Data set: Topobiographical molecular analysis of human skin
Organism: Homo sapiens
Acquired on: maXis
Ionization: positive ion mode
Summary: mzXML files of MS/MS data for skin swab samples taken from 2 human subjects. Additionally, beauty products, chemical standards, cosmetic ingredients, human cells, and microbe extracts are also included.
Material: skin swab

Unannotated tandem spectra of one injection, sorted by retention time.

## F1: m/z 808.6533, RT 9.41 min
{"ions": {"163.0734": 8, "231.1908": 10, "270.2205": 6, "283.2587": 16, "327.7598": 6, "343.1508": 5, "365.1337": 100, "366.1360": 20, "805.5750": 4, "806.7148": 5}}

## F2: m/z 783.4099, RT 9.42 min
{"ions": {"163.1100": 7, "214.1552": 7, "243.1733": 7, "331.2390": 7, "337.1028": 100, "338.1038": 37, "365.1328": 7, "561.4408": 8, "779.6267": 7, "779.6998": 9}}

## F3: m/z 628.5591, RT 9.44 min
{"ions": {"107.9635": 7, "131.0849": 9, "281.2448": 100, "282.2475": 38, "283.2628": 7, "337.1036": 7, "341.2605": 7, "357.3346": 7, "585.4663": 7, "611.5575": 16}}

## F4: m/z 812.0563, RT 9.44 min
{"ions": {"115.1108": 24, "117.0905": 19, "231.1923": 15, "283.2614": 75, "284.2628": 45, "365.1320": 30, "808.6796": 42, "809.6117": 90, "809.6747": 33, "810.1199": 100}}

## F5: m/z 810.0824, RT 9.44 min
{"ions": {"115.1121": 29, "173.1517": 39, "176.1317": 15, "177.1199": 15, "283.2594": 100, "284.2648": 30, "307.2569": 14, "337.1021": 17, "365.1328": 53, "367.1377": 14}}

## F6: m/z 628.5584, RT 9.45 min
{"ions": {"281.2455": 100, "282.2474": 35, "283.2624": 10, "357.3376": 16, "375.3471": 8, "411.3627": 7, "589.5314": 8, "611.5582": 11, "612.5674": 8, "626.4818": 11}}

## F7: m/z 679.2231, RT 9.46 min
{"ions": {"283.2600": 4, "335.2240": 3, "337.1028": 52, "338.1063": 17, "365.1330": 100, "366.1349": 35, "367.1364": 3, "676.6086": 5, "676.6617": 3, "677.5588": 3}}

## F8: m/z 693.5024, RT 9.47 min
{"ions": {"117.0894": 69, "173.1513": 77, "174.1589": 36, "233.1710": 41, "365.1357": 41, "381.1074": 57, "685.0153": 100, "685.5164": 57, "691.4973": 49, "691.5436": 50}}

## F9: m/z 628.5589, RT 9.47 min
{"ions": {"97.1004": 6, "149.1316": 7, "281.2467": 100, "282.2467": 16, "283.2570": 10, "313.3044": 7, "337.0988": 8, "357.3326": 7, "611.5572": 32, "612.5760": 7}}

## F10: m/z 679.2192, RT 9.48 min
{"ions": {"117.0894": 3, "283.2604": 3, "315.1172": 3, "337.1019": 48, "338.1063": 16, "339.1136": 3, "365.1344": 100, "366.1364": 21, "429.2871": 3, "482.3771": 3}}

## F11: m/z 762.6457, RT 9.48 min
{"ions": {"135.1195": 11, "283.2607": 100, "284.2675": 26, "339.2362": 12, "365.1333": 11, "413.3035": 12, "700.4798": 11, "759.5779": 13, "760.5436": 16, "760.6461": 13}}

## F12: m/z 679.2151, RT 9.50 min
{"ions": {"283.2610": 3, "337.1028": 45, "338.1057": 8, "365.1349": 100, "366.1384": 21, "367.1416": 4, "676.6006": 2, "677.5629": 7}}

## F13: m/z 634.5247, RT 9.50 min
{"ions": {"121.0990": 55, "231.1964": 57, "255.2322": 100, "256.2632": 45, "283.2619": 72, "284.2635": 58, "337.0912": 57, "338.1125": 57, "398.3813": 48, "632.5742": 43}}

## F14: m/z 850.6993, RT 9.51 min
{"ions": {"117.0925": 9, "129.9903": 10, "255.2277": 11, "283.2606": 100, "284.2645": 17, "365.1362": 12, "783.6417": 11, "816.6778": 10, "847.4122": 10, "848.6481": 13}}

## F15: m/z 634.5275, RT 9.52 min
{"ions": {"199.1676": 20, "227.2023": 19, "255.2318": 100, "279.2330": 23, "283.2600": 47, "337.1021": 46, "347.2232": 28, "348.2305": 20, "549.4356": 20, "631.4813": 29}}

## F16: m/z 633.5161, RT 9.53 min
{"ions": {"227.1960": 28, "253.2168": 46, "255.2300": 94, "267.1534": 28, "281.2460": 78, "283.2598": 100, "337.1056": 24, "431.3408": 23, "630.5561": 31, "631.4827": 31}}

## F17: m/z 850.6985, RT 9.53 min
{"ions": {"269.7184": 16, "283.2603": 100, "284.2609": 53, "337.0993": 11, "338.1129": 14, "365.1312": 28, "366.1304": 10, "847.6685": 11, "848.5936": 19, "848.7023": 12}}

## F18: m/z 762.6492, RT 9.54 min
{"ions": {"115.1099": 13, "151.1422": 9, "255.2303": 9, "283.2611": 100, "284.2615": 34, "297.8860": 8, "307.2639": 11, "337.1073": 11, "365.1317": 10, "759.5688": 13}}

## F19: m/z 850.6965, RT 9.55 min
{"ions": {"101.0600": 7, "281.2592": 6, "283.2603": 100, "284.2630": 14, "298.2792": 5, "337.0983": 6, "363.1597": 5, "365.1344": 7, "374.2186": 6, "848.6827": 5}}

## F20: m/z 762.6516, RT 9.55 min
{"ions": {"269.1359": 5, "283.2612": 100, "284.2655": 14, "285.2605": 5, "337.1048": 7, "351.2822": 6, "416.0520": 5, "590.4857": 5, "727.6058": 5, "759.5718": 5}}

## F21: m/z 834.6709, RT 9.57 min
{"ions": {"109.0985": 12, "131.0895": 11, "269.2452": 15, "283.2769": 12, "309.2776": 100, "310.2809": 13, "365.1290": 43, "817.6594": 14, "831.6529": 13, "832.7161": 24}}

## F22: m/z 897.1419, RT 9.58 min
{"ions": {"115.1101": 45, "173.1565": 38, "175.1299": 47, "233.1703": 58, "255.2334": 44, "269.2428": 53, "324.2745": 47, "337.1028": 56, "365.1325": 100, "894.6566": 58}}

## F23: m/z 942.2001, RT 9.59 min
{"ions": {"115.1084": 67, "117.0883": 76, "118.0920": 70, "173.1528": 74, "233.1705": 100, "323.2972": 72, "366.1331": 65, "605.3956": 74, "939.7166": 81, "940.6326": 65}}

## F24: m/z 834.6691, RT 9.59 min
{"ions": {"142.1085": 11, "269.2420": 15, "270.2498": 14, "283.2627": 16, "309.2772": 100, "310.2779": 34, "311.2904": 12, "365.1343": 24, "403.2649": 12, "832.7301": 23}}

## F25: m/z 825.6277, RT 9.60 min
{"ions": {"117.0883": 35, "159.1379": 41, "173.1534": 100, "175.1323": 45, "233.1725": 57, "323.2904": 49, "337.1001": 43, "365.1339": 84, "741.9949": 47, "821.7518": 39}}

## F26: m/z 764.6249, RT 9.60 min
{"ions": {"117.0908": 5, "133.0844": 4, "283.2621": 100, "284.2640": 22, "309.2092": 4, "324.2673": 4, "365.1314": 11, "469.3198": 8, "762.6754": 40, "762.8596": 7}}

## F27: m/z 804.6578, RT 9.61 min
{"ions": {"105.0318": 25, "130.0673": 24, "135.1177": 23, "141.1114": 29, "151.1106": 25, "283.2610": 100, "365.1409": 25, "379.9563": 23, "801.5925": 31, "802.7115": 30}}

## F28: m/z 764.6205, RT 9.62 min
{"ions": {"109.0988": 10, "173.1552": 8, "233.1754": 10, "261.1090": 8, "283.2624": 100, "284.2659": 20, "285.2691": 8, "630.5118": 8, "760.6659": 9, "762.6802": 39}}

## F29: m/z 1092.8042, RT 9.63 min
{"ions": {"258.1647": 7, "309.2778": 100, "309.3341": 7, "310.2796": 33, "360.7628": 7, "365.1309": 12, "530.4218": 9, "563.7840": 8, "797.5897": 7, "1089.8384": 7}}

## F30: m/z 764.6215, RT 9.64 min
{"ions": {"133.0939": 6, "277.9161": 6, "283.2625": 100, "284.2650": 27, "307.2681": 8, "311.2937": 7, "337.1037": 8, "421.2220": 6, "761.6724": 9, "762.6812": 41}}

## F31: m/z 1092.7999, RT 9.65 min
{"ions": {"107.0877": 8, "299.2544": 9, "309.2776": 100, "310.2788": 29, "323.2986": 9, "341.9304": 9, "379.2832": 9, "499.3251": 9, "583.4400": 18, "1089.8650": 11}}

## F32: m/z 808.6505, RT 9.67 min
{"ions": {"175.1307": 16, "281.2432": 18, "283.2615": 100, "284.2650": 39, "365.1337": 15, "804.6939": 12, "805.1189": 16, "805.6859": 29, "806.1259": 13, "806.6889": 18}}

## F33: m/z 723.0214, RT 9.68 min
{"ions": {"115.1111": 19, "134.0862": 17, "173.1512": 31, "283.2609": 100, "284.2611": 21, "365.1373": 28, "381.1059": 31, "714.5414": 17, "720.6327": 84, "721.3187": 67}}

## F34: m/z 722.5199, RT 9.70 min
{"ions": {"115.1087": 14, "173.1528": 19, "283.2590": 100, "337.1006": 16, "381.1112": 14, "714.5337": 14, "718.6417": 15, "719.6117": 15, "720.2094": 16, "720.6303": 76}}

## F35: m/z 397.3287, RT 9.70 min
{"ions": {"107.0812": 58, "157.0978": 66, "168.0679": 61, "173.1315": 74, "199.0686": 55, "211.1573": 61, "285.0197": 76, "299.1588": 82, "337.0988": 100, "395.3568": 84}}

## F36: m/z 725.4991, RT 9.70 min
{"ions": {"173.1531": 9, "283.2593": 12, "309.2736": 10, "337.0975": 9, "365.1291": 14, "721.6327": 14, "722.5477": 69, "722.6132": 12, "723.0521": 100, "723.5580": 44}}

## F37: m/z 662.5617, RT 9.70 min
{"ions": {"227.2004": 16, "255.2311": 17, "269.2469": 23, "283.2622": 100, "284.2641": 13, "309.2784": 17, "310.2824": 11, "659.5584": 13, "660.4333": 11, "660.5569": 22}}

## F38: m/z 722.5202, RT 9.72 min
{"ions": {"115.1092": 24, "117.0888": 24, "173.1522": 45, "231.1931": 24, "233.1749": 28, "283.2620": 100, "284.2620": 25, "714.5412": 24, "720.5533": 34, "720.6287": 78}}

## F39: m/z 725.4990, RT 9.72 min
{"ions": {"115.1071": 21, "117.0898": 13, "173.1528": 16, "175.1317": 14, "714.5352": 16, "715.0367": 11, "716.5233": 9, "722.5493": 99, "723.0509": 100, "723.5539": 41}}

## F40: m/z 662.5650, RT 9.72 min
{"ions": {"227.1946": 30, "255.2268": 17, "256.2354": 15, "269.2466": 32, "283.2620": 100, "284.2668": 20, "285.2631": 14, "309.2702": 14, "310.2700": 20, "660.6050": 33}}

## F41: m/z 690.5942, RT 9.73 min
{"ions": {"227.1953": 17, "255.2317": 100, "295.2578": 16, "297.2757": 17, "309.2776": 36, "478.3874": 16, "685.5269": 14, "687.5307": 14, "688.0264": 14, "688.5142": 17}}

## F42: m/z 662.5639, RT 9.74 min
{"ions": {"175.1307": 19, "227.1982": 38, "255.2279": 85, "269.2433": 70, "270.2457": 29, "281.2410": 18, "283.2622": 100, "284.2651": 34, "365.1312": 21, "660.6042": 31}}

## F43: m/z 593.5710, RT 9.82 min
{"ions": {"169.0848": 12, "216.9249": 14, "251.1230": 13, "309.3267": 13, "310.3075": 100, "311.3129": 13, "327.3323": 16, "328.3431": 10, "355.9106": 10, "591.4894": 10}}

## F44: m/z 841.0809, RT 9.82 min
{"ions": {"115.1078": 17, "173.1510": 37, "255.1604": 15, "261.1032": 19, "337.1026": 29, "365.1348": 35, "664.6177": 26, "837.6140": 19, "838.6383": 84, "839.1389": 100}}

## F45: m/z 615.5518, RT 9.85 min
{"ions": {"134.9968": 77, "214.1488": 73, "226.9528": 77, "283.2601": 100, "284.2682": 77, "343.1319": 83, "365.1361": 80, "395.8008": 77, "555.4055": 77, "613.4675": 97}}

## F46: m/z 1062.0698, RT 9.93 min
{"ions": {"112.0856": 16, "141.1110": 100, "142.1130": 11, "193.1220": 5, "235.0968": 6, "453.1685": 6, "570.0170": 6, "847.0230": 6, "873.6902": 6, "957.9244": 6}}

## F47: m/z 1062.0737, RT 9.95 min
{"ions": {"98.0674": 11, "112.0853": 17, "117.0701": 7, "141.1120": 100, "142.1148": 10, "146.1036": 7, "213.0685": 7, "475.2708": 7, "543.7643": 7, "869.9691": 7}}

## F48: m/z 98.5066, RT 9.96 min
{"ions": {"90.0068": 100}}

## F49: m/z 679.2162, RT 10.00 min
{"ions": {"165.0786": 4, "274.9767": 4, "299.1195": 4, "337.1023": 49, "338.1068": 14, "365.1344": 100, "366.1360": 39, "367.1395": 4, "490.3021": 4, "554.8636": 4}}

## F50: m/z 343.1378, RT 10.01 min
{"ions": {"105.0281": 51, "106.0315": 6, "163.0669": 100, "163.1311": 5, "163.1565": 4, "164.0703": 20, "167.9811": 4, "267.8808": 4, "300.0155": 4, "319.1476": 5}}

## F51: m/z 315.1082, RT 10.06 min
{"ions": {"105.0283": 35, "106.0309": 10, "149.0514": 100, "150.0548": 17, "163.0679": 38, "164.0657": 13, "177.0849": 11, "180.1498": 8, "205.9235": 10, "225.8461": 8}}
